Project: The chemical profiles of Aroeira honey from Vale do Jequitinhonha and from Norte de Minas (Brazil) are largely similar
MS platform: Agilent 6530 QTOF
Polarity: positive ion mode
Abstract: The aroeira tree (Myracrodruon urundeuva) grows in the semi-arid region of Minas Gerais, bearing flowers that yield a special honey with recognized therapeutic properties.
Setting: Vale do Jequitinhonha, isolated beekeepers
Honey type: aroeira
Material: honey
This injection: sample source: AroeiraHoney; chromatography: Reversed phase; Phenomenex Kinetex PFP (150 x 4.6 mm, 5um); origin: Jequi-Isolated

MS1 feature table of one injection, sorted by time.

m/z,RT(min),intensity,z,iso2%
279.158,9.48,1.3e3,-,-
166.088,9.48,1.2e3,-,-
128.143,9.48,1.2e3,-,-
161.060,9.48,1.1e3,-,-
363.111,9.48,1.0e3,-,-
154.975,9.48,9.8e2,-,-
166.960,9.48,9.7e2,-,-
267.120,9.49,1.4e3,-,-
149.097,9.49,9.2e2,-,-
241.944,9.50,2.0e3,-,-
149.061,9.50,1.9e3,-,-
105.034,9.50,1.6e3,-,-
207.140,9.50,1.0e3,-,-
139.077,9.50,9.9e2,-,-
138.965,9.50,9.2e2,-,-
407.189,9.51,2.4e3,-,-
265.024,9.51,1.5e3,-,-
158.060,9.51,1.3e3,-,-
244.942,9.52,2.5e3,-,-
188.071,9.52,2.3e3,-,-
337.090,9.52,2.2e3,-,-
100.933,9.53,1.9e3,-,-
148.040,9.53,1.5e3,-,-
317.113,9.53,1.0e3,-,-
179.070,9.54,1.2e3,-,-
382.146,9.54,1.1e3,-,-
203.078,9.54,1.0e3,-,-
123.099,9.55,2.5e3,-,-
128.073,9.55,1.6e3,-,-
373.154,9.55,1.1e3,-,-
185.072,9.55,9.3e2,-,-
240.943,9.56,3.2e3,-,-
348.131,9.56,1.2e3,-,-
347.128,9.56,2.8e3,-,-
149.056,9.56,1.7e3,-,-
137.964,9.56,1.3e3,-,-
194.117,9.56,1.1e3,-,-
367.068,9.56,1.0e3,-,-
216.980,9.56,1.0e3,-,-
323.111,9.57,3.4e3,-,-
186.149,9.57,1.6e3,-,-
315.158,9.57,1.6e3,-,-
172.041,9.57,1.4e3,-,-
150.114,9.57,1.0e3,-,-
116.051,9.58,2.3e3,-,-
120.046,9.58,1.7e3,-,-
303.139,9.58,1.6e3,-,-
162.056,9.58,1.6e3,-,-
152.985,9.58,1.1e3,-,-
204.980,9.58,8.8e2,-,-
265.134,9.59,2.2e3,-,-
110.070,9.59,1.8e3,-,-
421.166,9.59,1.3e3,-,-
170.996,9.59,1.3e3,-,-
279.158,9.59,1.2e3,-,-
321.095,9.59,9.9e2,-,-
118.066,9.60,1.1e3,-,-
371.166,9.61,1.4e3,-,-
260.093,9.61,3.1e3,-,-
394.142,9.61,2.2e3,1,-
123.081,9.61,2.1e3,-,-
360.136,9.61,1.8e3,-,-
159.091,9.61,1.2e3,-,-
319.173,9.62,3.2e3,-,-
427.189,9.62,1.6e3,-,-
147.064,9.62,1.3e3,-,-
258.113,9.62,1.2e3,-,-
217.104,9.62,1.2e3,-,-
111.091,9.62,1.0e3,-,-
121.095,9.62,9.3e2,-,-
173.108,9.63,1.9e3,-,-
128.050,9.63,1.7e3,-,-
112.956,9.63,1.5e3,-,-
214.181,9.63,1.5e3,-,-
361.128,9.63,1.3e3,-,-
249.109,9.63,1.1e3,-,-
230.013,9.63,1.1e3,-,-
127.075,9.63,1.0e3,-,-
272.088,9.63,9.3e2,-,-
303.138,9.64,1.5e3,-,-
353.306,9.64,9.8e2,-,-
161.067,9.65,1.6e3,-,-
285.125,9.65,1.1e3,-,-
350.112,9.65,1.0e3,-,-
195.061,9.66,1.7e3,-,-
267.116,9.66,1.5e3,-,-
104.108,9.66,1.0e3,-,-
345.143,9.66,9.0e2,-,-
334.222,9.67,3.0e3,1,-
166.087,9.67,2.2e3,-,-
337.093,9.67,1.7e3,-,-
158.096,9.67,1.2e3,-,-
132.081,9.67,1.0e3,-,-
145.178,9.68,3.3e3,-,-
241.943,9.68,1.7e3,-,-
267.063,9.68,1.6e3,-,-
367.129,9.69,1.6e3,-,-
263.119,9.69,1.5e3,-,-
284.113,9.69,1.4e3,-,-
158.154,9.69,1.2e3,-,-
